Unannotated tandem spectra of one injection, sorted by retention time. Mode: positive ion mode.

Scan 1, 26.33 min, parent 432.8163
[431.2386,1000], [141.1107,586], [291.1953,387], [331.2297,268], [112.1048,219], [146.0775,199], [242.2357,182], [327.2516,166], [321.2273,156], [397.2769,149].

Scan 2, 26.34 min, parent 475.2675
[475.2703,1000], [315.1579,245], [105.0644,81], [359.1006,41], [123.1170,32], [473.2907,30], [394.3114,24], [430.1436,23], [400.2322,21], [343.1229,21].

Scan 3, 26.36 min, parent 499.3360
[359.2031,1000], [485.3528,505], [291.2317,440], [105.0687,389], [275.0891,288], [121.0625,273], [130.0403,130], [387.2111,86], [335.2486,70], [397.2987,51].

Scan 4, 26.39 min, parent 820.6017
[423.3074,1000], [804.5734,616], [803.5832,496], [343.1437,289], [133.0889,242], [321.2295,189], [309.1327,174], [397.8682,174], [344.0489,165], [283.1840,162].

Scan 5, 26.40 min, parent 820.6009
[820.6014,1000], [804.5829,198], [423.3011,135], [301.2646,131], [803.5970,90], [133.0840,66], [805.5722,60], [309.1895,57], [397.2409,45], [353.2128,44].

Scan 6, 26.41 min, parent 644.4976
[459.2836,1000], [644.4946,703], [460.2782,258], [627.4717,111], [343.1341,103], [315.1566,69], [461.2777,54], [415.2676,53], [309.1994,43], [348.1229,40].

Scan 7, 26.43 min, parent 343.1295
[105.0668,1000], [341.3965,212], [106.0749,143], [119.0820,98], [103.0468,90], [123.1479,83], [278.1122,83], [119.0332,79], [289.1107,73], [341.2637,69].

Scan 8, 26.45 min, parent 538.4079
[355.2613,1000], [356.2662,322], [373.2713,301], [375.2758,96], [331.2126,91], [357.2810,90], [485.3628,68], [343.1243,67], [337.2325,62], [95.0817,61].

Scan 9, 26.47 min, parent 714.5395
[714.5340,1000], [697.5128,251], [423.3104,185], [316.1246,181], [698.4981,118], [270.0245,105], [712.4404,93], [359.0990,92], [325.2380,88], [115.0730,82].

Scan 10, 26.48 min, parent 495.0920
[130.0430,1000], [331.2211,132], [131.0401,111], [332.2198,87], [343.1340,85], [298.2784,71], [493.2991,48], [101.0019,46], [283.1816,45], [109.0608,43].

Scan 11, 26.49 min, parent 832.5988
[101.0584,1000], [832.5923,474], [482.3068,167], [816.5533,151], [725.1385,118], [323.2878,115], [493.0624,110], [818.3961,108], [288.0902,105], [426.3164,105].

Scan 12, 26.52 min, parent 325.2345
[105.0710,1000], [307.2162,115], [121.0607,97], [103.0565,84], [122.0980,64], [309.2508,47], [98.9909,44].

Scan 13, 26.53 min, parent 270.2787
[270.2777,1000], [92.0558,175], [268.7406,127], [121.0584,96], [118.0045,79], [106.9586,75].

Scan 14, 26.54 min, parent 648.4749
[343.1301,1000], [648.4661,499], [316.1914,299], [321.2400,261], [632.4441,260], [631.4483,220], [344.1409,213], [645.4623,170], [291.2287,125], [331.2283,110].

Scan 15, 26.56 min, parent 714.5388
[714.5344,1000], [697.4933,184], [331.2517,101], [316.1171,100], [291.2343,87], [698.5164,78], [359.1047,77], [120.0848,62], [97.0628,59], [344.1413,56].

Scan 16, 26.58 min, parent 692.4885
[692.4852,1000], [675.4719,256], [375.2464,160], [393.2929,151], [676.4669,107], [343.1321,94], [270.0353,84], [545.2656,84], [321.2379,73], [375.0727,72].

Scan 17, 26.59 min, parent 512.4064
[327.1994,1000], [510.5509,243], [328.2168,158], [321.2428,135], [495.3825,92], [291.2226,91], [283.1913,87], [105.0664,83], [133.0859,76], [319.2131,68].

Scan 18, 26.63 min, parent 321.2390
[291.1982,1000], [263.1947,137], [273.1766,105], [125.1027,88], [109.0312,85], [108.0230,82], [165.1008,57], [245.1840,42], [287.2755,40], [291.0903,40].

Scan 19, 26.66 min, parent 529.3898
[511.3744,1000], [273.1437,441], [384.3202,213], [501.3831,210], [512.3793,192], [383.3196,133], [274.1447,101], [291.1506,92], [529.3846,84], [502.3825,78].

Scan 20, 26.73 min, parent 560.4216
[543.3887,1000], [403.2328,863], [544.4017,458], [423.2992,357], [424.3317,252], [133.1005,211], [545.3651,149], [404.2281,137], [499.3694,137], [539.7250,137].

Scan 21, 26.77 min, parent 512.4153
[327.2035,1000], [328.2049,172], [510.5410,100], [133.0855,51], [512.4115,51].

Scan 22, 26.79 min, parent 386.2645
[386.2661,1000], [343.1253,76], [105.0688,75], [106.0702,45], [327.2297,45], [344.1231,44], [326.2567,40], [130.0606,37], [275.1584,32], [123.0938,28].

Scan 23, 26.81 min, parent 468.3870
[283.1749,1000], [284.1699,248], [105.0670,113], [133.0820,92], [295.2168,67], [326.3066,65], [299.2441,63], [285.1879,56], [315.1925,49], [466.3283,49].

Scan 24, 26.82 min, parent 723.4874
[723.4824,1000], [381.1654,95], [647.4390,68], [270.0284,59], [424.2947,54], [439.2266,49], [721.4621,45], [423.3150,43], [309.2181,35], [305.1188,29].

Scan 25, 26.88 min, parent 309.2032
[258.1259,1000], [296.1214,960], [275.2256,860], [96.0863,840], [293.2412,800], [257.2176,740], [107.0425,720], [307.2165,700], [103.0564,680], [107.0852,680].

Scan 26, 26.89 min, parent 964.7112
[964.7256,1000], [97.0588,772], [385.2884,646], [558.2057,570], [659.3566,570], [292.0642,557], [302.1293,544], [565.1226,544], [410.3223,532], [117.0865,506].

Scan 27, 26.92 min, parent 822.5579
[822.5695,1000], [423.3054,604], [578.3809,263], [424.2990,248], [545.6642,227], [366.3056,155], [593.6961,135], [522.1373,119], [464.1611,110], [262.8552,106].

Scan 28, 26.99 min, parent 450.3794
[145.1210,1000], [366.3046,309], [105.0672,241], [130.0344,198], [433.2587,184], [389.2399,162], [289.2378,143], [282.1524,127], [146.1237,120], [111.0038,110].

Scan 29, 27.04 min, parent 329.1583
[105.0666,1000], [327.2357,333], [106.0677,198], [108.0519,94], [93.0773,92], [129.0148,92], [103.0537,90], [122.0945,81], [98.0901,77], [233.0483,75].

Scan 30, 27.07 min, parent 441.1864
[324.0862,1000], [422.3402,422], [130.0416,345], [353.2882,267], [213.9718,246], [425.3457,211], [270.0727,207], [352.7633,207], [365.3285,198], [303.1231,194].

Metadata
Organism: Bacteria (unidentified marine isolate)
Instrument: micrOTOF-Q II
Study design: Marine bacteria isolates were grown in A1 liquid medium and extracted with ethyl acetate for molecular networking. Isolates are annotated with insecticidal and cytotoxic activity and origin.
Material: bacterial culture extract
Insecticidal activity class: C
Extract: ethyl acetate
Medium: A1 liquid medium
Method: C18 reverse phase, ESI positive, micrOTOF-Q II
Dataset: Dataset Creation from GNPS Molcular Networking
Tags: Marine, Bacteria
MassIVE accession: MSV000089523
